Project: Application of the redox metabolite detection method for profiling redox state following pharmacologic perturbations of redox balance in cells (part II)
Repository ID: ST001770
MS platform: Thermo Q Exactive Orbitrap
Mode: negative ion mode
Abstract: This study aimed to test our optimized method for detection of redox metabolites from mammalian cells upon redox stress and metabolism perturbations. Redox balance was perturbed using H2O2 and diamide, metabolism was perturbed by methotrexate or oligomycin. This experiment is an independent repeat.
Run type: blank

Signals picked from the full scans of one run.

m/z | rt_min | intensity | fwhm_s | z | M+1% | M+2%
306.897 | 17.18 | 3.0e4 | 8 | - | - | -
167.058 | 17.18 | 2.9e4 | 66 | - | - | -
111.045 | 17.18 | 2.3e4 | 123 | - | - | -
174.975 | 17.18 | 2.0e4 | 48 | - | - | -
112.040 | 17.18 | 2.0e4 | 88 | - | - | -
119.035 | 17.18 | 1.8e4 | 15 | - | - | -
105.056 | 17.18 | 1.8e4 | 22 | - | - | -
290.029 | 17.18 | 1.8e4 | 24 | - | - | -
96.009 | 17.18 | 1.6e4 | 33 | - | - | -
174.966 | 17.18 | 1.6e4 | 22 | - | - | -
298.941 | 17.18 | 1.5e4 | 9 | - | - | -
255.919 | 17.18 | 1.5e4 | 8 | - | - | -
112.986 | 17.22 | 2.2e4 | 15 | - | - | -
227.072 | 17.22 | 1.8e4 | 9 | - | - | -
118.942 | 17.22 | 1.6e4 | 35 | - | - | -
93.001 | 17.22 | 1.6e4 | 9 | - | - | -
431.031 | 17.22 | 1.5e4 | 20 | - | - | -
131.071 | 17.22 | 1.5e4 | 18 | - | - | -
93.019 | 17.26 | 2.2e4 | 20 | - | - | -
173.046 | 17.26 | 1.6e4 | 11 | - | - | -
232.937 | 17.26 | 1.6e4 | 15 | - | - | -
245.039 | 17.26 | 1.5e4 | 11 | - | - | -
74.025 | 17.29 | 2.0e4 | 24 | - | - | -
156.949 | 17.29 | 1.8e4 | 72 | - | - | -
137.987 | 17.29 | 1.8e4 | 18 | - | - | -
184.938 | 17.29 | 1.7e4 | 13 | - | - | -
378.850 | 17.29 | 1.6e4 | 10 | - | - | -
201.113 | 17.29 | 1.4e4 | 22 | - | - | -
239.950 | 17.37 | 1.9e4 | 12 | - | - | -
298.872 | 17.37 | 1.6e4 | 15 | - | - | -
82.030 | 17.37 | 1.6e4 | 26 | - | - | -
338.897 | 17.37 | 1.5e4 | 18 | - | - | -
96.977 | 17.40 | 3.0e4 | 24 | - | - | -
127.040 | 17.40 | 2.4e4 | 114 | - | - | -
223.134 | 17.40 | 2.0e4 | 11 | - | - | -
142.051 | 17.40 | 1.9e4 | 33 | - | - | -
416.841 | 17.40 | 1.9e4 | 7 | - | - | -
118.009 | 17.40 | 1.8e4 | 9 | - | - | -
154.088 | 17.48 | 2.6e4 | 103 | - | - | -
100.040 | 17.48 | 2.5e4 | 68 | - | - | -
207.103 | 17.48 | 2.0e4 | 61 | - | - | -
96.960 | 17.48 | 1.9e4 | 13 | - | - | -
238.109 | 17.48 | 1.9e4 | 12 | - | - | -
211.134 | 17.48 | 1.7e4 | 24 | - | - | -
159.103 | 17.48 | 1.6e4 | 13 | - | - | -
240.946 | 17.48 | 1.5e4 | 7 | - | - | -
154.948 | 17.51 | 3.0e4 | 37 | - | - | -
213.143 | 17.51 | 2.2e4 | 11 | - | - | -
166.015 | 17.51 | 2.0e4 | 22 | - | - | -
198.005 | 17.51 | 1.7e4 | 9 | - | - | -
123.057 | 17.51 | 1.5e4 | 20 | - | - | -
240.144 | 17.51 | 1.5e4 | 18 | - | - | -
152.984 | 17.55 | 2.9e4 | 151 | - | - | -
114.056 | 17.55 | 1.8e4 | 90 | - | - | -
294.912 | 17.58 | 3.2e4 | 46 | - | - | -
336.868 | 17.58 | 2.0e4 | 14 | - | - | -
125.061 | 17.58 | 1.9e4 | 35 | - | - | -
268.071 | 17.58 | 1.7e4 | 9 | - | - | -
250.153 | 17.58 | 1.6e4 | 28 | - | - | -
96.977 | 17.62 | 3.6e4 | 24 | - | - | -
125.024 | 17.62 | 2.7e4 | 120 | - | - | -
143.035 | 17.62 | 2.2e4 | 53 | - | - | -
126.031 | 17.62 | 2.1e4 | 31 | - | - | -
108.045 | 17.62 | 1.8e4 | 11 | - | - | -
190.943 | 17.62 | 1.7e4 | 15 | - | - | -
235.182 | 17.62 | 1.5e4 | 9 | - | - | -
133.014 | 17.62 | 1.5e4 | 11 | - | - | -
105.056 | 17.62 | 1.5e4 | 13 | - | - | -
140.035 | 17.62 | 1.4e4 | 11 | - | - | -
132.868 | 17.66 | 2.1e4 | 13 | - | - | -
96.960 | 17.66 | 2.0e4 | 11 | - | - | -
117.056 | 17.66 | 1.9e4 | 37 | - | - | -
166.041 | 17.66 | 1.7e4 | 28 | - | - | -
177.129 | 17.66 | 1.7e4 | 46 | - | - | -
272.924 | 17.66 | 1.7e4 | 11 | - | - | -
121.041 | 17.66 | 1.6e4 | 28 | - | - | -
125.097 | 17.66 | 1.6e4 | 22 | - | - | -
224.948 | 17.66 | 1.5e4 | 15 | - | - | -
284.268 | 17.66 | 1.5e4 | 15 | - | - | -
163.077 | 17.66 | 1.5e4 | 11 | - | - | -
123.009 | 17.66 | 1.4e4 | 28 | - | - | -
169.087 | 17.69 | 3.3e4 | 37 | - | - | -
194.082 | 17.69 | 2.5e4 | 109 | - | - | -
131.071 | 17.69 | 2.3e4 | 18 | - | - | -
92.025 | 17.69 | 1.9e4 | 20 | - | - | -
127.004 | 17.69 | 1.5e4 | 13 | - | - | -
304.901 | 17.69 | 1.5e4 | 28 | - | - | -
168.961 | 17.73 | 3.6e4 | 212 | - | - | -
93.001 | 17.73 | 2.4e4 | 28 | - | - | -
158.976 | 17.73 | 2.3e4 | 61 | - | - | -
168.013 | 17.73 | 2.2e4 | 33 | - | - | -
134.973 | 17.73 | 2.2e4 | 72 | - | - | -
121.066 | 17.73 | 2.0e4 | 48 | - | - | -
96.009 | 17.73 | 1.8e4 | 48 | - | - | -
119.035 | 17.73 | 1.7e4 | 57 | - | - | -
174.041 | 17.73 | 1.5e4 | 11 | - | - | -
130.095 | 17.77 | 2.5e4 | 11 | - | - | -
170.082 | 17.77 | 2.4e4 | 101 | - | - | -
114.952 | 17.77 | 2.2e4 | 70 | - | - | -
93.019 | 17.77 | 2.2e4 | 20 | - | - | -
138.942 | 17.77 | 1.9e4 | 35 | - | - | -
354.892 | 17.77 | 1.5e4 | 10 | - | - | -
320.898 | 17.77 | 1.5e4 | 9 | - | - | -
223.077 | 17.77 | 1.4e4 | 9 | - | - | -
214.934 | 17.80 | 2.7e4 | 37 | - | - | -
83.014 | 17.80 | 1.8e4 | 18 | - | - | -
153.031 | 17.80 | 1.8e4 | 20 | - | - | -
304.901 | 17.80 | 1.7e4 | 11 | - | - | -
235.905 | 17.84 | 1.8e4 | 9 | - | - | -
82.030 | 17.84 | 1.5e4 | 13 | - | - | -
276.901 | 17.88 | 3.6e4 | 92 | - | - | -
141.056 | 17.88 | 2.1e4 | 37 | - | - | -
298.047 | 17.88 | 1.9e4 | 9 | - | - | -
312.915 | 17.88 | 1.7e4 | 13 | - | - | -
236.174 | 17.88 | 1.7e4 | 6 | - | - | -
170.028 | 17.91 | 3.1e4 | 120 | - | - | -
154.972 | 17.91 | 1.9e4 | 53 | - | - | -
173.082 | 17.91 | 1.7e4 | 33 | - | - | -
208.954 | 17.95 | 2.2e4 | 28 | - | - | -
159.066 | 17.95 | 2.1e4 | 28 | - | - | -
164.036 | 17.95 | 1.6e4 | 22 | - | - | -
368.870 | 17.95 | 1.6e4 | 20 | - | - | -
93.018 | 17.95 | 1.5e4 | 24 | - | - | -
282.906 | 17.99 | 2.9e4 | 15 | - | - | -
211.134 | 17.99 | 2.4e4 | 55 | - | - | -
370.861 | 17.99 | 2.0e4 | 13 | - | - | -
145.014 | 17.99 | 1.7e4 | 15 | - | - | -
131.071 | 17.99 | 1.6e4 | 9 | - | - | -
376.861 | 18.02 | 3.2e4 | 38 | - | - | -
216.935 | 18.02 | 2.8e4 | 114 | - | - | -
103.040 | 18.02 | 2.4e4 | 85 | - | - | -
252.944 | 18.02 | 2.2e4 | 14 | - | - | -
312.910 | 18.02 | 1.5e4 | 4 | - | - | -
191.020 | 18.06 | 3.1e4 | 20 | - | - | -
116.072 | 18.06 | 2.5e4 | 48 | - | - | -
96.977 | 18.06 | 2.0e4 | 9 | - | - | -
268.071 | 18.06 | 1.7e4 | 13 | - | - | -
158.082 | 18.06 | 1.5e4 | 18 | - | - | -
280.874 | 18.10 | 3.0e4 | 7 | - | - | -
192.976 | 18.10 | 3.0e4 | 138 | - | - | -
227.916 | 18.10 | 2.4e4 | 14 | - | - | -
234.158 | 18.10 | 2.3e4 | 15 | - | - | -
370.893 | 18.10 | 2.3e4 | 7 | - | - | -
93.019 | 18.10 | 2.1e4 | 24 | - | - | -
247.170 | 18.10 | 1.6e4 | 10 | - | - | -
333.880 | 18.10 | 1.6e4 | 6 | - | - | -
221.182 | 18.10 | 1.5e4 | 18 | - | - | -
190.943 | 18.10 | 1.5e4 | 26 | - | - | -
82.030 | 18.10 | 1.5e4 | 11 | - | - | -
139.077 | 18.10 | 1.5e4 | 9 | - | - | -
157.051 | 18.13 | 3.2e4 | 110 | - | - | -
125.061 | 18.13 | 2.1e4 | 24 | - | - | -
168.050 | 18.13 | 2.0e4 | 39 | - | - | -
136.962 | 18.13 | 1.5e4 | 18 | - | - | -
121.066 | 18.13 | 1.5e4 | 9 | - | - | -
142.051 | 18.13 | 1.5e4 | 11 | - | - | -
74.025 | 18.17 | 2.1e4 | 39 | - | - | -
368.871 | 18.17 | 1.6e4 | 13 | - | - | -
354.879 | 18.21 | 2.5e4 | 20 | - | - | -
259.920 | 18.21 | 1.5e4 | 15 | - | - | -
198.990 | 18.24 | 2.4e4 | 53 | - | - | -
152.927 | 18.24 | 2.4e4 | 24 | - | - | -
116.035 | 18.24 | 2.4e4 | 112 | - | - | -
238.889 | 18.24 | 1.7e4 | 7 | - | - | -
86.025 | 18.24 | 1.6e4 | 15 | - | - | -
126.031 | 18.28 | 1.8e4 | 15 | - | - | -
113.036 | 18.28 | 1.6e4 | 9 | - | - | -
274.925 | 18.30 | 2.1e4 | 9 | - | - | -
83.014 | 18.31 | 1.6e4 | 9 | - | - | -
199.134 | 18.31 | 1.5e4 | 9 | - | - | -
134.973 | 18.31 | 1.5e4 | 31 | - | - | -
466.988 | 18.31 | 1.4e4 | 13 | - | - | -
185.118 | 18.35 | 2.9e4 | 134 | - | - | -
159.103 | 18.35 | 2.7e4 | 9 | - | - | -
157.910 | 18.35 | 2.5e4 | 35 | - | - | -
208.954 | 18.35 | 2.3e4 | 22 | - | - | -
234.933 | 18.35 | 2.0e4 | 8 | - | - | -
72.993 | 18.35 | 1.6e4 | 18 | - | - | -
166.015 | 18.35 | 1.5e4 | 13 | - | - | -
158.909 | 18.39 | 3.3e4 | 44 | - | - | -
227.072 | 18.39 | 1.8e4 | 9 | - | - | -
414.847 | 18.39 | 1.7e4 | 9 | - | - | -
336.868 | 18.39 | 1.6e4 | 9 | - | - | -
163.077 | 18.39 | 1.5e4 | 33 | - | - | -
290.030 | 18.39 | 1.4e4 | 21 | - | - | -
201.113 | 18.42 | 2.4e4 | 57 | - | - | -
129.039 | 18.42 | 2.2e4 | 33 | - | - | -
198.005 | 18.42 | 1.8e4 | 11 | - | - | -
265.164 | 18.42 | 1.5e4 | 20 | - | - | -
153.092 | 18.46 | 3.0e4 | 37 | - | - | -
248.974 | 18.46 | 2.6e4 | 10 | - | - | -
177.129 | 18.46 | 2.2e4 | 20 | - | - | -
255.901 | 18.46 | 2.2e4 | 10 | - | - | -
355.188 | 18.46 | 1.9e4 | 7 | - | - | -
105.056 | 18.46 | 1.9e4 | 13 | - | - | -
74.025 | 18.46 | 1.7e4 | 9 | - | - | -
113.036 | 18.46 | 1.6e4 | 31 | - | - | -
118.009 | 18.46 | 1.6e4 | 18 | - | - | -
258.948 | 18.53 | 3.0e4 | 33 | - | - | -
140.036 | 18.53 | 2.0e4 | 22 | - | - | -
240.950 | 18.53 | 1.9e4 | 6 | - | - | -
198.924 | 18.53 | 1.7e4 | 11 | - | - | -
352.864 | 18.55 | 1.9e4 | 12 | - | - | -
88.040 | 18.57 | 2.2e4 | 66 | - | - | -
207.103 | 18.57 | 2.1e4 | 9 | - | - | -
322.899 | 18.57 | 1.7e4 | 19 | - | - | -
344.878 | 18.57 | 1.6e4 | 12 | - | - | -
190.943 | 18.57 | 1.6e4 | 20 | - | - | -
221.182 | 18.57 | 1.5e4 | 15 | - | - | -
160.910 | 18.61 | 3.7e4 | 37 | - | - | -
138.942 | 18.61 | 1.9e4 | 55 | - | - | -
296.884 | 18.61 | 1.8e4 | 7 | - | - | -
223.077 | 18.61 | 1.7e4 | 8 | - | - | -
242.914 | 18.61 | 1.4e4 | 7 | - | - | -
166.051 | 18.61 | 1.4e4 | 22 | - | - | -
74.025 | 18.64 | 1.8e4 | 9 | - | - | -
198.955 | 18.64 | 1.8e4 | 22 | - | - | -
154.972 | 18.64 | 1.7e4 | 18 | - | - | -
316.894 | 18.68 | 3.4e4 | 39 | - | - | -
199.134 | 18.68 | 2.4e4 | 18 | - | - | -
258.892 | 18.68 | 2.2e4 | 8 | - | - | -
224.083 | 18.68 | 2.2e4 | 14 | - | - | -
173.082 | 18.68 | 2.0e4 | 37 | - | - | -
419.868 | 18.68 | 1.5e4 | 5 | - | - | -
417.976 | 18.68 | 1.4e4 | 11 | - | - | -
155.072 | 18.72 | 2.6e4 | 39 | - | - | -
93.019 | 18.72 | 2.1e4 | 20 | - | - | -
300.905 | 18.72 | 1.9e4 | 5 | - | - | -
126.031 | 18.72 | 1.8e4 | 15 | - | - | -
213.143 | 18.72 | 1.6e4 | 13 | - | - | -
410.885 | 18.72 | 1.6e4 | 9 | - | - | -
436.832 | 18.72 | 1.5e4 | 13 | - | - | -
152.927 | 18.72 | 1.5e4 | 9 | - | - | -
119.035 | 18.72 | 1.4e4 | 9 | - | - | -
112.040 | 18.75 | 2.5e4 | 18 | - | - | -
150.002 | 18.75 | 2.3e4 | 90 | - | - | -
354.892 | 18.75 | 1.8e4 | 11 | - | - | -
208.954 | 18.75 | 1.8e4 | 11 | - | - | -
254.926 | 18.75 | 1.6e4 | 15 | - | - | -
164.036 | 18.75 | 1.5e4 | 24 | - | - | -
406.870 | 18.75 | 1.4e4 | 39 | - | - | -
482.825 | 18.79 | 1.8e4 | 12 | - | - | -
125.061 | 18.79 | 1.7e4 | 37 | - | - | -
234.957 | 18.79 | 1.4e4 | 12 | - | - | -
127.004 | 18.83 | 1.6e4 | 31 | - | - | -
173.046 | 18.83 | 1.6e4 | 13 | - | - | -
235.905 | 18.86 | 1.8e4 | 9 | - | - | -
142.051 | 18.86 | 1.7e4 | 15 | - | - | -
177.129 | 18.86 | 1.6e4 | 15 | - | - | -
299.044 | 18.86 | 1.5e4 | 9 | - | - | -
105.056 | 18.86 | 1.4e4 | 18 | - | - | -
159.066 | 18.90 | 2.6e4 | 42 | - | - | -
114.020 | 18.90 | 2.3e4 | 70 | - | - | -
224.948 | 18.90 | 1.8e4 | 11 | - | - | -
297.886 | 18.90 | 1.7e4 | 4 | - | - | -
153.031 | 18.90 | 1.5e4 | 9 | - | - | -
227.129 | 18.90 | 1.5e4 | 20 | - | - | -
223.077 | 18.90 | 1.5e4 | 14 | - | - | -
292.906 | 18.94 | 3.3e4 | 13 | - | - | -
326.188 | 18.94 | 2.0e4 | 53 | - | - | -
373.873 | 18.94 | 1.9e4 | 10 | - | - | -
366.889 | 18.94 | 1.6e4 | 22 | - | - | -
341.869 | 18.97 | 2.5e4 | 6 | - | - | -
145.014 | 18.97 | 1.9e4 | 11 | - | - | -
330.870 | 18.97 | 1.8e4 | 13 | - | - | -
426.857 | 18.97 | 1.7e4 | 11 | - | - | -
330.913 | 18.97 | 1.5e4 | 19 | - | - | -
370.862 | 19.01 | 2.2e4 | 7 | - | - | -
99.045 | 19.01 | 2.2e4 | 11 | - | - | -
132.868 | 19.01 | 2.0e4 | 9 | - | - | -
361.865 | 19.01 | 2.0e4 | 20 | - | - | -
167.108 | 19.01 | 1.9e4 | 15 | - | - | -
383.873 | 19.01 | 1.8e4 | 18 | - | - | -
325.891 | 19.01 | 1.7e4 | 11 | - | - | -
280.943 | 19.01 | 1.6e4 | 22 | - | - | -
488.829 | 19.01 | 1.5e4 | 18 | - | - | -
251.165 | 19.01 | 1.5e4 | 7 | - | - | -
417.976 | 19.01 | 1.5e4 | 28 | - | - | -
129.039 | 19.04 | 2.4e4 | 103 | - | - | -
168.050 | 19.04 | 2.1e4 | 70 | - | - | -
454.841 | 19.04 | 2.1e4 | 9 | - | - | -
223.134 | 19.04 | 2.0e4 | 34 | - | - | -
168.013 | 19.04 | 2.0e4 | 24 | - | - | -
336.900 | 19.04 | 1.8e4 | 25 | - | - | -
562.800 | 19.04 | 1.8e4 | 9 | - | - | -
229.935 | 19.08 | 3.5e4 | 18 | - | - | -
283.906 | 19.08 | 3.0e4 | 14 | - | - | -
190.944 | 19.08 | 2.8e4 | 26 | - | - | -
462.849 | 19.08 | 2.5e4 | 13 | - | - | -
406.859 | 19.08 | 2.4e4 | 39 | - | - | -
313.903 | 19.08 | 2.2e4 | 15 | - | - | -
255.901 | 19.08 | 2.2e4 | 18 | - | - | -
312.886 | 19.08 | 2.1e4 | 19 | - | - | -
117.056 | 19.08 | 2.1e4 | 61 | - | - | -
286.890 | 19.08 | 2.0e4 | 15 | - | - | -
296.908 | 19.08 | 2.0e4 | 11 | - | - | -
93.018 | 19.08 | 2.0e4 | 13 | - | - | -
213.143 | 19.08 | 2.0e4 | 9 | - | - | -
153.031 | 19.08 | 1.8e4 | 11 | - | - | -
279.233 | 19.08 | 1.7e4 | 22 | - | - | -
121.066 | 19.08 | 1.7e4 | 48 | - | - | -
439.863 | 19.08 | 1.7e4 | 9 | - | - | -
72.993 | 19.08 | 1.7e4 | 33 | - | - | -
348.388 | 19.08 | 1.5e4 | 13 | - | - | -
314.899 | 19.10 | 2.4e4 | 20 | - | - | -
629.786 | 19.10 | 1.8e4 | 13 | - | - | -
253.145 | 19.12 | 3.5e4 | 37 | - | - | -
398.871 | 19.12 | 3.2e4 | 8 | - | - | -
568.815 | 19.12 | 2.5e4 | 8 | - | - | -
515.831 | 19.12 | 2.4e4 | 14 | - | - | -
522.806 | 19.12 | 2.3e4 | 11 | - | - | -
153.092 | 19.12 | 2.3e4 | 28 | - | - | -
470.838 | 19.12 | 2.2e4 | 8 | - | - | -
548.817 | 19.12 | 2.1e4 | 7 | - | - | -
512.823 | 19.12 | 2.0e4 | 8 | - | - | -
166.041 | 19.12 | 1.8e4 | 74 | - | - | -
74.025 | 19.12 | 1.8e4 | 92 | - | - | -
323.883 | 19.12 | 1.8e4 | 10 | - | - | -
559.815 | 19.12 | 1.6e4 | 9 | - | - | -
495.835 | 19.14 | 3.3e4 | 10 | - | - | -
484.837 | 19.14 | 2.3e4 | 14 | - | - | -
523.819 | 19.14 | 1.7e4 | 19 | - | - | -
346.914 | 19.15 | 3.2e4 | 13 | - | - | -
247.931 | 19.15 | 3.1e4 | 24 | - | - | -
590.803 | 19.15 | 3.0e4 | 15 | - | - | -
80.012 | 19.15 | 2.5e4 | 28 | - | - | -
930.693 | 19.15 | 2.3e4 | 11 | - | - | -
386.881 | 19.15 | 2.2e4 | 20 | - | - | -
396.862 | 19.15 | 2.2e4 | 12 | - | - | -
390.372 | 19.15 | 2.1e4 | 9 | 2 | 55 | -
609.791 | 19.15 | 2.1e4 | 11 | - | - | -
333.899 | 19.15 | 2.0e4 | 10 | - | - | -
632.795 | 19.15 | 2.0e4 | 11 | - | - | -
230.936 | 19.15 | 1.9e4 | 21 | - | - | -
564.792 | 19.15 | 1.8e4 | 15 | - | - | -
376.882 | 19.15 | 1.8e4 | 22 | - | - | -
166.051 | 19.15 | 1.6e4 | 11 | - | - | -
450.842 | 19.17 | 3.4e4 | 13 | - | - | -
412.886 | 19.19 | 3.6e4 | 22 | - | - | -
345.888 | 19.19 | 3.0e4 | 24 | - | - | -
526.828 | 19.19 | 2.9e4 | 9 | - | - | -
606.780 | 19.19 | 2.7e4 | 24 | - | - | -
408.856 | 19.19 | 2.6e4 | 9 | - | - | -
99.045 | 19.19 | 2.5e4 | 20 | - | - | -
258.909 | 19.19 | 2.5e4 | 7 | - | - | -
86.025 | 19.19 | 2.2e4 | 15 | - | - | -
330.881 | 19.19 | 2.2e4 | 17 | - | - | -
670.758 | 19.19 | 2.1e4 | 14 | - | - | -
503.823 | 19.19 | 2.1e4 | 13 | - | - | -
201.113 | 19.19 | 1.7e4 | 11 | - | - | -
373.872 | 19.19 | 1.7e4 | 10 | - | - | -
338.885 | 19.19 | 1.6e4 | 14 | - | - | -
492.827 | 19.19 | 1.5e4 | 9 | - | - | -
406.882 | 19.21 | 2.3e4 | 36 | - | - | -
458.827 | 19.21 | 2.1e4 | 19 | - | - | -
368.872 | 19.23 | 3.0e4 | 28 | - | - | -
240.950 | 19.23 | 2.9e4 | 22 | - | - | -
123.056 | 19.23 | 2.2e4 | 33 | - | - | -
357.386 | 19.23 | 2.0e4 | 23 | - | - | -
131.071 | 19.23 | 2.0e4 | 48 | - | - | -
96.988 | 19.23 | 1.9e4 | 33 | - | - | -
652.792 | 19.23 | 1.9e4 | 12 | - | - | -
340.910 | 19.23 | 1.8e4 | 33 | - | - | -
556.806 | 19.23 | 1.8e4 | 14 | - | - | -
352.864 | 19.23 | 1.8e4 | 14 | - | - | -
578.816 | 19.23 | 1.8e4 | 7 | - | - | -
337.390 | 19.23 | 1.7e4 | 18 | - | - | -
401.370 | 19.23 | 1.7e4 | 11 | - | - | -
290.030 | 19.23 | 1.4e4 | 9 | - | - | -
430.885 | 19.23 | 1.4e4 | 4 | - | - | -
239.930 | 19.26 | 3.2e4 | 4 | - | - | -
151.077 | 19.26 | 2.5e4 | 22 | - | - | -
187.061 | 19.26 | 2.2e4 | 31 | - | - | -
439.864 | 19.26 | 1.8e4 | 7 | - | - | -
111.045 | 19.26 | 1.6e4 | 13 | - | - | -
259.919 | 19.30 | 2.0e4 | 8 | - | - | -
177.129 | 19.30 | 1.8e4 | 9 | - | - | -
199.134 | 19.34 | 1.9e4 | 15 | - | - | -
296.908 | 19.34 | 1.9e4 | 9 | - | - | -
472.853 | 19.34 | 1.5e4 | 5 | - | - | -
332.901 | 19.37 | 2.6e4 | 40 | - | - | -
377.984 | 19.37 | 2.3e4 | 37 | - | - | -
96.009 | 19.37 | 2.3e4 | 50 | - | - | -
173.082 | 19.37 | 1.9e4 | 18 | - | - | -
540.806 | 19.37 | 1.8e4 | 31 | - | - | -
142.051 | 19.37 | 1.7e4 | 9 | - | - | -
113.036 | 19.37 | 1.7e4 | 18 | - | - | -
299.044 | 19.37 | 1.5e4 | 7 | - | - | -
354.892 | 19.41 | 2.3e4 | 15 | - | - | -
83.014 | 19.41 | 1.7e4 | 13 | - | - | -
353.896 | 19.41 | 1.7e4 | 7 | - | - | -
346.902 | 19.41 | 1.6e4 | 22 | - | - | -
428.826 | 19.41 | 1.5e4 | 9 | - | - | -
358.875 | 19.41 | 1.4e4 | 8 | - | - | -
280.898 | 19.45 | 2.4e4 | 9 | - | - | -
355.188 | 19.45 | 1.7e4 | 7 | - | - | -
88.040 | 19.45 | 1.6e4 | 9 | - | - | -
183.139 | 19.45 | 1.5e4 | 9 | - | - | -
456.834 | 19.48 | 2.4e4 | 36 | - | - | -
366.889 | 19.48 | 2.1e4 | 24 | - | - | -
